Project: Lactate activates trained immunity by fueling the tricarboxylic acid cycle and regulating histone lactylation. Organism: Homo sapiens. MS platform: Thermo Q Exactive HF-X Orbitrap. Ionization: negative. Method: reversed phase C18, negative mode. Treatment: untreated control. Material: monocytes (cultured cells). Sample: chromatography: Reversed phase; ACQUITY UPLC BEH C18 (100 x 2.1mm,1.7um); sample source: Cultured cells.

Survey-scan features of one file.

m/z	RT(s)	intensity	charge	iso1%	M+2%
605.408	664	7.6e3	1	43	-
448.242	664	2.6e3	-	-	-
617.379	664	1.0e4	1	60	33
504.347	664	2.2e3	-	-	-
409.369	664	1.9e3	-	-	-
562.523	664	1.8e4	-	-	-
556.379	665	3.6e3	1	42	-
463.320	665	1.0e4	1	27	-
620.460	666	4.0e3	1	40	-
536.373	666	1.9e3	-	-	-
576.432	667	3.6e3	-	-	-
608.862	667	1.8e3	-	-	-
534.357	668	1.5e4	1	37	-
395.390	668	4.3e3	-	-	-
409.312	669	8.7e3	-	-	-
624.391	669	4.0e3	-	-	-
410.316	669	3.9e3	-	-	-
474.258	670	3.9e3	2	73	-
391.274	671	6.9e3	-	-	-
403.284	671	1.4e4	1	28	-
393.338	671	1.2e4	1	34	-
391.278	671	5.2e3	-	-	-
622.412	672	1.8e4	1	31	11
491.214	672	8.3e3	1	33	-
391.305	672	6.2e3	-	-	-
608.395	672	3.8e3	1	38	-
593.481	672	2.1e3	-	-	-
576.406	672	2.0e3	-	-	-
564.346	672	1.2e4	1	48	-
453.299	672	2.6e3	1	32	-
435.296	672	2.2e3	-	-	-
498.258	672	2.0e3	-	-	-
471.263	672	1.8e3	-	-	-
391.303	673	5.8e3	-	-	-
473.250	673	3.4e3	2	42	-
492.346	673	3.3e3	-	-	-
497.401	673	2.4e3	-	-	-
471.272	673	2.3e3	-	-	-
600.865	673	2.2e3	-	-	-
582.395	673	1.8e3	-	-	-
